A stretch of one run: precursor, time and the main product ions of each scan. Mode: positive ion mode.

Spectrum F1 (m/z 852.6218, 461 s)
High: m/z 852.610
Mid: m/z 848.660
Low: m/z 164.991 199.162 235.122 339.280 365.139 380.324 433.048 436.771 441.226 447.286 509.344 513.358 543.382 835.066 849.658 850.045

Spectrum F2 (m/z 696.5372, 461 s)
High: m/z 309.278 679.499
Mid: m/z 110.105 221.134 245.187 265.163 307.049 310.288 339.295 340.281 375.871 395.240 397.330 413.271 423.314 659.479 671.232 680.504

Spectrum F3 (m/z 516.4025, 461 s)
High: m/z 133.086 177.090 185.010 225.110 238.199 243.118 258.155 267.194 321.167 355.250 387.257 413.186 438.230 455.233 455.317 456.322 500.367 514.357

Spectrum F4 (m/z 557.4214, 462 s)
High: m/z 557.415
Mid: m/z 173.133 182.168 223.063 225.051 301.057 342.198 355.073 371.098 372.102 373.098 436.775 520.870 530.291 542.673 548.904 549.403 551.394

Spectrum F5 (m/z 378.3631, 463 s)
High: m/z 133.087 151.097 361.331
Mid: m/z 107.075 117.091 123.115 143.055 152.099 169.200 211.239 255.257 265.202 299.297 300.304 357.193 362.336 363.326
Low: m/z 141.159

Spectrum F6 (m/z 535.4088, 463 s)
High: m/z 526.885 527.387 535.402
Mid: m/z 111.120 131.074 135.119 137.065 141.119 177.119 430.338 455.172 497.388 504.887 521.379 527.898 529.365 529.868 530.866

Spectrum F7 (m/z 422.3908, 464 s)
High: m/z 195.122 405.357 406.362
Mid: m/z 111.120 113.133 133.086 141.164 151.098 165.167 177.114 196.129 211.239 302.295 335.279 336.173 381.214 407.364
Low: m/z 97.102

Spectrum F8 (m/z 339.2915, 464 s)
High: m/z 337.104 339.288
Mid: m/z 163.076
Low: m/z 105.034 112.052 141.133 153.022 180.095 203.022 227.056 252.242 293.106 298.100 320.199 335.720

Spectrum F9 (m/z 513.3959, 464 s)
High: m/z 504.874 505.378
Mid: m/z 141.117 275.170 283.174 283.261 347.222 392.752 395.224 481.353 493.401 496.363 499.241 505.875 507.353 511.291 511.340 511.459

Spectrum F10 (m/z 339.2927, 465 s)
High: m/z 337.104
Mid: m/z 135.029 150.987 157.099 157.127 167.145 185.010 199.021 217.031 227.095 241.077 321.211 321.313 324.332 330.227 337.227

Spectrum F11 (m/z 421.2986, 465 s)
High: m/z 421.293
Mid: m/z 117.067 125.099 133.088 175.000 191.179 195.124 195.144 213.122 269.228 270.234 287.210 315.298 321.217 339.280 383.313 406.336 419.313

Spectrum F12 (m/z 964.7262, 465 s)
High: m/z 107.085 133.087 142.081 201.092 212.101 226.015 239.994 267.003 284.239 308.141 309.192 353.219 523.362 533.363 673.356 947.691 961.145 962.586

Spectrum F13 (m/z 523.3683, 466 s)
High: m/z 309.277 310.284 489.357 504.389 521.213 521.350
Mid: m/z 109.065 118.083 123.081 147.116 161.132 175.148 235.199 263.227 479.344 479.393 507.429 521.127

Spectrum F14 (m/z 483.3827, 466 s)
High: m/z 481.363 483.378
Mid: m/z 133.088 155.097 181.099 186.112 194.092 207.053 265.169 284.259 297.078 405.343 422.096 425.380 451.335 466.370 480.335 481.815

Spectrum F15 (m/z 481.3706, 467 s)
High: m/z 189.165 441.123 464.417 479.342
Mid: m/z 115.084 124.118 137.132 154.138 175.145 240.118 243.109 273.216 285.205 417.290 460.387 467.792 476.124 479.222

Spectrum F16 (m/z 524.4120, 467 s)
High: m/z 159.117 283.171 285.283 479.393 507.433 524.416
Mid: m/z 107.085 121.065 125.062 133.090 142.093 187.150 209.156 480.413 521.213 521.341 522.212 522.354

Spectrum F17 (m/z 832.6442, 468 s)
High: m/z 832.635
Mid: m/z 173.158 221.140 225.262 815.607 816.610
Low: m/z 105.074 160.111 214.147 229.065 269.274 289.150 347.209 366.144 441.282 570.186 817.584 829.536

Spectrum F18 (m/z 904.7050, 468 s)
High: m/z 115.116 171.137 233.154 266.151 289.214 292.221 294.179 315.220 407.255 413.028 437.423 499.105 660.326 663.369 693.459 887.664 888.509 902.610

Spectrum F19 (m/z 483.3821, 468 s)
High: m/z 481.364
Mid: m/z 141.115 165.128 171.101 193.154 195.123 216.145 227.128 241.154 363.171 422.198 435.369 441.190 445.372 463.372 463.421 468.378 480.330

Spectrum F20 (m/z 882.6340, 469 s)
High: m/z 882.622
Mid: m/z 159.114 159.137 177.115 190.121 204.108 221.140 255.228 256.819 257.204 262.215 295.886 412.204 507.302 650.584 862.631 878.670 879.551

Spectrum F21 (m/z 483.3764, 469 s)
High: m/z 481.364 483.373
Mid: m/z 141.113 384.321 435.368 436.371 445.364 481.244
Low: m/z 107.971 178.115 190.113 239.149 249.166 257.176 405.295 442.207 480.348 481.479

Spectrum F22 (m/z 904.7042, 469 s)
High: m/z 904.691
Mid: m/z 173.153 231.194 289.239 887.678
Low: m/z 101.094 159.137 233.171 361.340 383.317 464.278 465.327 523.260 585.633 855.656 874.338 888.677 889.673

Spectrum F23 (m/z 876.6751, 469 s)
High: m/z 95.087 133.081 134.090 213.061 233.075 235.089 337.865 382.188 384.309 481.366 502.277 525.235 551.257 563.220 635.405 859.639
Mid: m/z 339.233 513.347

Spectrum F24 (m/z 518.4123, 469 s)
High: m/z 227.128 245.139 313.273 483.370
Mid: m/z 95.087 105.035 121.103 125.097 133.086 177.092 228.134 243.122 250.156 285.204 309.277 481.350 484.371 485.375

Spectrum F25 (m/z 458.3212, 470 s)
High: m/z 151.098 361.331
Mid: m/z 121.103 133.091 135.119 153.128 177.164 188.136 211.239 231.052 269.228 362.335 406.834 425.332 441.369 449.302 455.185 455.384

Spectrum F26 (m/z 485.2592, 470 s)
High: m/z 483.368 485.252
Mid: m/z 482.368
Low: m/z 97.100 98.960 109.102 117.091 125.098 133.088 141.113 142.941 226.129 227.132 228.136 299.351 405.298 465.270 483.270

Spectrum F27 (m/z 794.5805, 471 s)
High: m/z 790.623 791.622
Mid: m/z 130.082 133.084 145.098 153.061 225.262 243.134 249.232 271.219 291.121 465.293 485.253 493.268 660.337 685.644 737.908 774.608

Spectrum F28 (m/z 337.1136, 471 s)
High: m/z 137.137 153.133 292.871 318.281 321.314 335.232 335.263

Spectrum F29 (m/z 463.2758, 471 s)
High: m/z 383.313
Mid: m/z 117.093 173.154 214.156 231.195 289.237 363.330 384.319 385.320 463.269
Low: m/z 115.111 164.149 176.137 185.133 313.194 331.214 371.238 387.281

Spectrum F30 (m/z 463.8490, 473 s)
High: m/z 173.153 214.156 243.175 383.313 384.320 452.846 455.329 455.829
Mid: m/z 115.112 174.160 231.201 272.197 272.696 301.220 301.716 447.371 453.354 456.334

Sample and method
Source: Homo sapiens
Acquired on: maXis
Sample: material: skin swab
Project: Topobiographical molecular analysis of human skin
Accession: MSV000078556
